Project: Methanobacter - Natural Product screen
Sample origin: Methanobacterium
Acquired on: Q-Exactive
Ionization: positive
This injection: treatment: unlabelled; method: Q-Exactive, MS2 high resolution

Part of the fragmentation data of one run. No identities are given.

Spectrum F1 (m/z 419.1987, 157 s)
161.0547 ... 178
205.0810 ... 34
237.1096 ... 39
249.1070 ... 1000
281.1328 ... 462
293.1328 ... 30
313.1613 ... 47
419.1987 ... 22

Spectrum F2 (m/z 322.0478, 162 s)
278.0212 ... 251
290.0212 ... 23
308.0316 ... 1000
322.0476 ... 864

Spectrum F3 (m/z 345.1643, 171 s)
151.0728 ... 26
153.0884 ... 1000
165.0885 ... 928
177.0884 ... 255
181.0833 ... 391
183.0990 ... 46
193.0833 ... 137
195.0990 ... 858
207.0991 ... 102
345.1648 ... 44

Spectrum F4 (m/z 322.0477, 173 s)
278.0219 ... 201
290.0222 ... 22
308.0323 ... 1000
322.0484 ... 950

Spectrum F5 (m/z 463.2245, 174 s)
205.0812 ... 191
237.1075 ... 116
249.1073 ... 1000

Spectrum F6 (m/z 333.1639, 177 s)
141.0883 ... 497
151.0728 ... 53
153.0884 ... 1000
165.0884 ... 653
181.0833 ... 632
193.0833 ... 168
195.0990 ... 36
333.1640 ... 210

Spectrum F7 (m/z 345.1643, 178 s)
153.0883 ... 1000
165.0883 ... 771
177.0883 ... 231
181.0832 ... 308
193.0831 ... 55
195.0988 ... 711
207.0988 ... 90
345.1643 ... 50

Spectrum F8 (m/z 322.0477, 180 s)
278.0218 ... 246
290.0216 ... 28
308.0322 ... 1000
322.0482 ... 866

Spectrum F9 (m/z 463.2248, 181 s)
205.0811 ... 235
237.1073 ... 66
249.1071 ... 1000
281.1329 ... 83
293.1330 ... 317

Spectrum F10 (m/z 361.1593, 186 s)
139.0726 ... 39
141.0883 ... 88
151.0727 ... 95
153.0883 ... 415
165.0884 ... 1000
167.1039 ... 64
169.0833 ... 97
181.0832 ... 613
193.0832 ... 292
199.0938 ... 92
211.0939 ... 38
333.1639 ... 110
361.1593 ... 23

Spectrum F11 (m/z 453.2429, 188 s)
151.0727 ... 79
153.0884 ... 199
165.0884 ... 391
177.0884 ... 904
181.0833 ... 65
183.0990 ... 117
195.0990 ... 421
207.0990 ... 1000
225.1095 ... 84
227.1253 ... 77
239.1251 ... 87
253.1408 ... 92
283.1509 ... 364
301.1611 ... 35
345.1646 ... 36
357.1647 ... 62
389.1906 ... 44
453.2433 ... 168

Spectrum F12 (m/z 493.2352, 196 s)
175.0702 ... 39
205.0809 ... 237
237.1070 ... 91
249.1068 ... 1000
261.1067 ... 82
267.1173 ... 98
279.1171 ... 839
293.1327 ... 236
399.1724 ... 38
431.1989 ... 42

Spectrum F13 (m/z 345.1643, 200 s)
153.0886 ... 1000
165.0887 ... 878
177.0887 ... 278
181.0836 ... 404
183.0992 ... 42
193.0836 ... 130
195.0992 ... 780
207.0993 ... 111
345.1651 ... 47

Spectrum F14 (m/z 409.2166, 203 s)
101.9007 ... 27
129.9609 ... 28
139.0730 ... 165
151.0730 ... 361
153.0886 ... 646
155.8817 ... 27
163.0730 ... 349
165.0887 ... 844
172.1391 ... 25
177.0886 ... 217
181.0836 ... 204
183.0993 ... 135
193.0838 ... 27
195.0993 ... 1000
197.1150 ... 89
199.9056 ... 26
207.0994 ... 130
227.1257 ... 173
234.1660 ... 29
239.1255 ... 378
288.8768 ... 28
306.8966 ... 28
345.1652 ... 308
365.7819 ... 26
375.8169 ... 28
391.6777 ... 27
394.9895 ... 28
409.2175 ... 394

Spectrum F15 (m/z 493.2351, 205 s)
85.8843 ... 35
91.9269 ... 52
104.0668 ... 34
161.0548 ... 155
173.0548 ... 44
184.1120 ... 35
193.0809 ... 134
205.0809 ... 316
217.0809 ... 166
235.1356 ... 35
236.1204 ... 35
237.1072 ... 62
249.1069 ... 1000
261.1068 ... 794
271.8694 ... 34
281.1328 ... 54
290.1042 ... 35
293.0900 ... 36
293.1329 ... 483
325.1593 ... 132
337.1593 ... 658
338.2592 ... 36
381.8560 ... 34
393.8411 ... 39
399.1726 ... 56
431.1989 ... 182
434.3736 ... 39
486.2774 ... 37

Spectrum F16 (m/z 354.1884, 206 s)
56.8940 ... 17
57.0577 ... 17
85.9272 ... 16
114.0914 ... 18
118.0884 ... 19
123.9408 ... 20
179.1515 ... 17
190.0614 ... 19
197.9707 ... 21
201.7964 ... 18
210.9110 ... 17
214.0836 ... 734
218.0702 ... 24
246.1100 ... 23
249.7907 ... 21
251.0242 ... 18
251.9496 ... 18
252.8953 ... 17
267.9834 ... 18
278.1356 ... 171
290.1356 ... 31
300.2383 ... 24
304.3770 ... 21
310.1616 ... 204
328.1019 ... 20
332.1893 ... 22
334.1142 ... 18
354.1887 ... 1000

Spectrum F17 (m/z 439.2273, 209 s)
108.8717 ... 28
115.8805 ... 27
117.0707 ... 29
139.0730 ... 261
145.9304 ... 28
151.0730 ... 290
153.0887 ... 150
163.0730 ... 506
165.0321 ... 27
165.0885 ... 188
177.0887 ... 694
181.0837 ... 45
195.0993 ... 181
197.1151 ... 42
207.0994 ... 1000
227.0754 ... 27
239.1256 ... 369
253.8662 ... 27
257.1301 ... 27
269.1360 ... 277
301.1383 ... 39
313.1379 ... 45
318.7717 ... 27
337.8090 ... 28
345.1654 ... 31
375.1041 ... 28
377.1912 ... 48
415.8794 ... 28

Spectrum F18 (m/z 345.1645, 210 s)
151.0730 ... 60
153.0887 ... 1000
163.0731 ... 25
165.0887 ... 804
177.0887 ... 261
181.0836 ... 424
183.0992 ... 40
193.0836 ... 108
195.0993 ... 734
207.0993 ... 105
345.1650 ... 56

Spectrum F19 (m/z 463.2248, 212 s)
89.0170 ... 28
112.0467 ... 29
114.8816 ... 30
151.0728 ... 42
160.9887 ... 31
161.0547 ... 256
186.9660 ... 27
205.0809 ... 55
215.1480 ... 32
226.1760 ... 29
249.1071 ... 612
256.0468 ... 30
258.1247 ... 29
261.1069 ... 136
270.8050 ... 27
288.2996 ... 37
293.1328 ... 472
307.2061 ... 29
307.2108 ... 27
325.1595 ... 277
337.1593 ... 1000
339.3238 ... 28
347.8738 ... 28
349.3424 ... 29
390.2892 ... 27
414.0331 ... 31
437.9225 ... 31
447.8679 ... 28

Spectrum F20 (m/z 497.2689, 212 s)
103.8990 ... 34
106.9527 ... 34
126.9380 ... 33
139.9209 ... 33
146.1882 ... 32
151.0729 ... 125
165.0884 ... 317
175.2160 ... 33
177.0885 ... 716
195.0990 ... 490
207.0990 ... 1000
208.8261 ... 36
249.8156 ... 33
250.2192 ... 33
251.7263 ... 33
283.1509 ... 287
283.6970 ... 36
291.1015 ... 36
332.7574 ... 36
334.7905 ... 36
348.1723 ... 35
357.9240 ... 36
387.9830 ... 33
419.3878 ... 37
420.1060 ... 35
439.0667 ... 36
464.9541 ... 38
483.6925 ... 32

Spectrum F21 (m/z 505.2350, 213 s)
55.0636 ... 34
111.0293 ... 33
137.8426 ... 34
158.1637 ... 36
166.1337 ... 33
203.0653 ... 205
207.2492 ... 33
217.8758 ... 33
223.1905 ... 34
227.8592 ... 34
247.0914 ... 189
249.1071 ... 160
250.1429 ... 38
263.0999 ... 34
271.8449 ... 35
279.1172 ... 1000
289.2451 ... 33
291.1173 ... 48
293.1331 ... 46
301.0994 ... 37
337.1593 ... 65
374.2439 ... 36
378.7390 ... 33
400.4637 ... 34
430.9606 ... 38
442.9386 ... 33
492.7079 ... 38
500.5722 ... 33

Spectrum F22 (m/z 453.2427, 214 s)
100.1121 ... 482
140.9818 ... 136
142.8360 ... 131
165.0886 ... 250
169.1338 ... 121
170.0285 ... 123
177.0885 ... 158
178.1248 ... 134
181.0835 ... 163
209.1650 ... 503
210.1489 ... 914
210.2636 ... 124
211.0940 ... 127
223.0942 ... 135
226.1916 ... 145
265.2246 ... 126
272.9992 ... 123
298.0927 ... 122
308.8330 ... 139
326.2803 ... 235
336.2281 ... 190
371.3498 ... 119
392.1265 ... 137
400.2321 ... 149
416.5070 ... 122
435.3333 ... 1000
435.9304 ... 133
439.7211 ... 124

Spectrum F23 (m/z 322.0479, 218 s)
278.0221 ... 206
290.0219 ... 31
308.0325 ... 1000
322.0486 ... 841

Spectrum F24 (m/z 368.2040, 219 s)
216.0999 ... 33
228.0999 ... 390
230.1154 ... 19
248.1259 ... 18
260.1258 ... 34
292.1518 ... 138
304.1517 ... 36
324.1783 ... 172
336.1782 ... 8
368.2051 ... 1000

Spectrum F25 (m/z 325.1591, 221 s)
91.9270 ... 25
163.0730 ... 85
177.0886 ... 21
185.0548 ... 111
188.0546 ... 40
213.0071 ... 20
217.0813 ... 191
249.1073 ... 257
261.1073 ... 79
263.1230 ... 75
293.1331 ... 1000
325.1595 ... 357

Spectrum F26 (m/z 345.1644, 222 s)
151.0729 ... 48
153.0885 ... 1000
163.0729 ... 44
165.0886 ... 903
177.0886 ... 286
181.0834 ... 457
183.0991 ... 39
193.0835 ... 130
195.0991 ... 915
207.0992 ... 155
345.1650 ... 46

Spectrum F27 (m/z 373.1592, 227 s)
66.9755 ... 47
82.1016 ... 41
98.0901 ... 44
119.9354 ... 47
143.1059 ... 42
151.0731 ... 724
153.0888 ... 192
163.0732 ... 96
165.0888 ... 1000
177.0889 ... 209
179.1044 ... 52
181.0837 ... 203
193.0838 ... 311
195.0995 ... 318
196.1017 ... 40
205.0162 ... 40
207.0996 ... 70
211.0949 ... 50
223.0946 ... 235
225.9664 ... 46
232.0791 ... 43
273.6982 ... 46
281.3158 ... 40
299.0089 ... 53
304.1668 ... 46
306.7545 ... 40
315.3445 ... 45
353.6919 ... 42

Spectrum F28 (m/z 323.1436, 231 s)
163.0727 ... 73
261.1068 ... 1000
278.0215 ... 26
279.0249 ... 117
293.1356 ... 22
309.0351 ... 297

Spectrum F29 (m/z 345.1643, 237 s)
151.0729 ... 29
153.0885 ... 1000
165.0886 ... 852
177.0886 ... 225
181.0835 ... 421
183.0991 ... 47
193.0835 ... 130
195.0991 ... 871
207.0992 ... 91
345.1649 ... 59

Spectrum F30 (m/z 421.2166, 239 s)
75.0444 ... 27
151.0729 ... 114
153.0885 ... 124
163.0730 ... 50
165.0886 ... 772
167.1042 ... 320
177.0886 ... 333
179.1042 ... 790
181.0835 ... 365
181.1199 ... 133
183.0992 ... 56
193.0835 ... 132
193.1199 ... 174
195.0991 ... 1000
197.1148 ... 226
207.0992 ... 701
209.1149 ... 648
211.1305 ... 55
225.1098 ... 618
237.1097 ... 354
239.1254 ... 67
241.1410 ... 293
253.1409 ... 937
255.1201 ... 102
357.1653 ... 91
359.1802 ... 41
389.1911 ... 232
421.2174 ... 163

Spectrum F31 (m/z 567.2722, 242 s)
143.0724 ... 27
162.9566 ... 28
173.0547 ... 37
184.1105 ... 26
189.0373 ... 26
205.0811 ... 193
207.0993 ... 42
237.1073 ... 173
249.1070 ... 491
261.1070 ... 677
266.9352 ... 28
267.1749 ... 26
281.1329 ... 176
293.1329 ... 527
323.1436 ... 95
324.9014 ... 31
325.1599 ... 121
334.8447 ... 26
337.1594 ... 1000
366.2914 ... 30
368.3113 ... 29
369.1863 ... 35
438.4991 ... 26
443.1983 ... 48
450.9970 ... 29
475.2252 ... 539
519.2517 ... 99
531.3113 ... 29

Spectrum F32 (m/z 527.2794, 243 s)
151.0728 ... 300
163.0728 ... 352
165.0885 ... 448
167.0676 ... 70
177.0885 ... 341
181.0834 ... 62
195.0991 ... 662
207.0992 ... 1000
222.9669 ... 62
223.1304 ... 343
229.0244 ... 61
239.1251 ... 119
248.2117 ... 66
253.1412 ... 67
267.9505 ... 63
269.1356 ... 125
269.1641 ... 68
277.7496 ... 62
283.1511 ... 251
327.8143 ... 69
343.2875 ... 64
378.3293 ... 71
386.8163 ... 71
411.8701 ... 68
429.7947 ... 62
447.1050 ... 64
485.0648 ... 68
501.9448 ... 69

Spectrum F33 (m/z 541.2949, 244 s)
59.0497 ... 22
133.0436 ... 22
151.0730 ... 308
152.9639 ... 20
163.0729 ... 155
165.0887 ... 270
175.9534 ... 21
177.0887 ... 733
195.0993 ... 252
197.1150 ... 34
207.0993 ... 1000
225.1099 ... 24
227.1255 ... 24
239.1254 ... 35
253.1411 ... 43
283.1513 ... 346
327.8474 ... 20
371.1060 ... 21
405.9909 ... 22
420.7016 ... 23
460.0091 ... 23
473.8820 ... 21
483.2870 ... 21
507.9004 ... 22
538.1373 ... 20

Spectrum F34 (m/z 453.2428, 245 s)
63.0868 ... 41
67.0597 ... 42
87.1123 ... 41
114.0916 ... 57
133.8680 ... 41
163.0730 ... 60
165.0888 ... 53
174.1087 ... 47
177.0887 ... 719
195.0993 ... 42
207.0994 ... 1000
209.2038 ... 43
231.9194 ... 44
233.8340 ... 42
239.1255 ... 87
240.7344 ... 47
252.0503 ... 44
253.1413 ... 51
274.7071 ... 41
277.1362 ... 42
283.1514 ... 414
288.1971 ... 47
314.6683 ... 46
327.8712 ... 44
340.3559 ... 42
371.0378 ... 50
390.8616 ... 53
424.0875 ... 46

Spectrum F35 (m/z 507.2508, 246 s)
161.0550 ... 259
205.0813 ... 27
249.1074 ... 78
261.1073 ... 38
293.1334 ... 84
325.1599 ... 24
337.1599 ... 1000
369.1867 ... 448

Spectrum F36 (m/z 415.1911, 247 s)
239.0569 ... 21
261.1073 ... 45
265.0359 ... 30
267.0880 ... 39
285.0985 ... 48
291.1177 ... 1000
307.0461 ... 28
323.0780 ... 109
341.0890 ... 30
353.1554 ... 62
367.1711 ... 461
383.0998 ... 75

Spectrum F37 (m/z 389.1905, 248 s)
78.0791 ... 29
144.1694 ... 29
151.0729 ... 103
163.0730 ... 184
165.0887 ... 1000
167.1043 ... 186
170.0997 ... 27
177.0887 ... 766
179.1044 ... 125
181.0835 ... 399
193.0835 ... 135
195.0993 ... 466
197.1148 ... 134
199.7871 ... 33
204.8524 ... 27
207.0993 ... 606
209.1149 ... 232
222.1594 ... 27
225.1101 ... 137
237.1098 ... 59
239.1254 ... 210
244.2901 ... 30
245.0432 ... 32
255.0959 ... 34
298.1036 ... 33
313.1902 ... 27
329.2879 ... 33
355.3052 ... 33

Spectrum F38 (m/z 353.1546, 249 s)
60.9830 ... 21
77.9101 ... 21
92.0443 ... 24
94.8562 ... 22
163.0730 ... 103
168.2019 ... 25
193.8762 ... 27
205.8357 ... 26
209.2232 ... 28
229.9755 ... 26
235.9548 ... 26
245.0760 ... 40
261.1072 ... 602
291.1175 ... 664
293.1331 ... 45
321.1284 ... 1000
326.8491 ... 24
328.1645 ... 23
353.1551 ... 483

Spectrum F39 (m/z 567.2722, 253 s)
161.0546 ... 21
173.0548 ... 27
193.0809 ... 26
205.0809 ... 273
207.0990 ... 25
217.0809 ... 107
237.1070 ... 131
249.1069 ... 833
261.1068 ... 216
279.1172 ... 207
291.1171 ... 1000
293.1328 ... 181
305.1326 ... 25
307.1482 ... 24
323.1436 ... 146
325.1592 ... 185
337.1592 ... 307
355.1700 ... 121
367.1702 ... 810
443.1986 ... 52
475.2248 ... 167
505.2352 ... 172

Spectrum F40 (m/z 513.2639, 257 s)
151.0728 ... 570
153.0884 ... 121
163.0728 ... 645
165.0885 ... 1000
177.0883 ... 403
181.0862 ... 84
183.0989 ... 123
193.0833 ... 92
195.0990 ... 994
207.0991 ... 598
209.1148 ... 108
211.0939 ... 343
213.1096 ... 90
225.1098 ... 145
227.1251 ... 92
239.1252 ... 440
243.1199 ... 99
272.8527 ... 83
283.1505 ... 96
296.1024 ... 88
301.9034 ... 93
307.7888 ... 91
314.3153 ... 84
337.1591 ... 100
357.1648 ... 174
390.9159 ... 104
441.6817 ... 84
455.2329 ... 87

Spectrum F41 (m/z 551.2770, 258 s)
203.0652 ... 57
205.0811 ... 56
217.0811 ... 51
237.1073 ... 73
249.1071 ... 422
261.1068 ... 48
277.1017 ... 59
281.1329 ... 128
293.1329 ... 582
325.1594 ... 277
337.1594 ... 1000
338.1629 ... 39

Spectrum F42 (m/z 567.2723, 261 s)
89.0598 ... 95
161.0548 ... 33
165.0886 ... 33
177.0885 ... 26
205.0811 ... 80
209.2569 ... 24
217.0812 ... 91
221.0761 ... 121
249.1072 ... 232
253.1022 ... 111
261.1071 ... 136
265.1019 ... 1000
281.1331 ... 26
291.1173 ... 30
293.1330 ... 404
325.1596 ... 469
337.1595 ... 815
351.0944 ... 24
352.1429 ... 25
367.1703 ... 167
369.1865 ... 46
381.0794 ... 25
432.3120 ... 24
443.1990 ... 36
475.2254 ... 138
496.0727 ... 25
507.2519 ... 29
538.2984 ... 26

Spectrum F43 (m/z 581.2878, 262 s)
121.9956 ... 52
138.0888 ... 53
163.0728 ... 74
182.1327 ... 58
205.0810 ... 183
207.0991 ... 95
249.1072 ... 659
261.1069 ... 718
263.1224 ... 93
276.2983 ... 54
281.1328 ... 63
286.3007 ... 55
293.1331 ... 753
301.2483 ... 54
304.6705 ... 56
337.1595 ... 1000
473.0276 ... 59
475.2248 ... 63
485.4408 ... 54
487.2254 ... 58
488.9615 ... 55
489.2409 ... 59
505.0634 ... 63
512.7232 ... 57
519.2519 ... 528
556.3292 ... 65
557.0609 ... 63
581.2889 ... 223

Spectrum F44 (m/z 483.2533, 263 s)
91.9277 ... 99
114.0915 ... 1000
139.0282 ... 79
139.0728 ... 352
151.0728 ... 581
153.0885 ... 141
163.0728 ... 329
165.0885 ... 623
169.9301 ... 85
177.0885 ... 277
183.0990 ... 78
190.1185 ... 76
193.8180 ... 83
195.0990 ... 475
207.0991 ... 513
216.2386 ... 78
223.1308 ... 109
225.1093 ... 96
228.1598 ... 171
253.1410 ... 85
277.7159 ... 85
283.1510 ... 151
357.1647 ... 304
377.2465 ... 77
393.7061 ... 76
400.7624 ... 87
413.7900 ... 77
433.9141 ... 86

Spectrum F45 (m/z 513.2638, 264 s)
139.0727 ... 31
151.0728 ... 146
163.0728 ... 160
165.0884 ... 383
167.0677 ... 224
169.0833 ... 30
177.0884 ... 308
179.0677 ... 49
181.0833 ... 359
195.0989 ... 218
199.0939 ... 40
207.0990 ... 359
209.1146 ... 33
211.0940 ... 1000
223.1306 ... 115
225.1098 ... 86
227.1254 ... 43
238.9612 ... 29
239.1250 ... 143
241.1042 ... 36
243.1201 ... 320
253.1407 ... 28
257.1357 ... 30
275.1459 ... 189
283.1511 ... 43
287.1459 ... 286
357.1646 ... 74
396.0348 ... 29

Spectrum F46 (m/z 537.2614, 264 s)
86.0966 ... 56
157.1347 ... 45
161.0547 ... 51
163.0728 ... 51
165.0887 ... 138
181.2217 ... 47
205.0811 ... 82
217.0812 ... 48
249.1070 ... 1000
255.9671 ... 48
261.1070 ... 585
272.0320 ... 48
293.1329 ... 384
325.1594 ... 88
333.3027 ... 45
337.1593 ... 774
362.9199 ... 50
367.1704 ... 92
369.1858 ... 64
383.2016 ... 152
387.4086 ... 49
392.8086 ... 45
394.4515 ... 47
417.1043 ... 48
433.7986 ... 44
443.1983 ... 45
467.0750 ... 50
475.2248 ... 195

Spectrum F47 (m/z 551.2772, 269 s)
205.0815 ... 163
217.0816 ... 22
237.1077 ... 61
249.1076 ... 427
293.1336 ... 288
325.1601 ... 254
337.1601 ... 1000
369.1869 ... 69

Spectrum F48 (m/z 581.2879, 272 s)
173.0549 ... 91
205.0811 ... 179
237.1075 ... 21
249.1072 ... 606
261.1071 ... 497
293.1331 ... 431
325.1596 ... 165
337.1596 ... 1000
367.1707 ... 60
369.1862 ... 287
519.2517 ... 190

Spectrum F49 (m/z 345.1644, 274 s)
91.9269 ... 30
136.0619 ... 20
139.0728 ... 24
151.0729 ... 87
153.0886 ... 728
163.0729 ... 139
164.7967 ... 22
165.0886 ... 1000
177.0886 ... 541
181.0835 ... 402
183.0991 ... 33
193.0834 ... 90
195.0991 ... 686
207.0992 ... 120
299.1580 ... 25

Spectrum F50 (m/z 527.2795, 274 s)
151.0729 ... 280
153.0886 ... 51
163.0729 ... 565
165.0886 ... 540
177.0886 ... 654
179.1042 ... 73
193.0835 ... 62
195.0991 ... 607
197.1147 ... 67
207.0992 ... 1000
209.1148 ... 123
211.0941 ... 94
211.1305 ... 24
223.1306 ... 349
225.1099 ... 112
227.1253 ... 84
237.1096 ... 130
239.1253 ... 429
253.1409 ... 72
269.1357 ... 185
283.1512 ... 110
357.1644 ... 21
401.1913 ... 38

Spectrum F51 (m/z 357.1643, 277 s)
165.0885 ... 1000
177.0885 ... 176
195.0991 ... 377
207.0992 ... 120
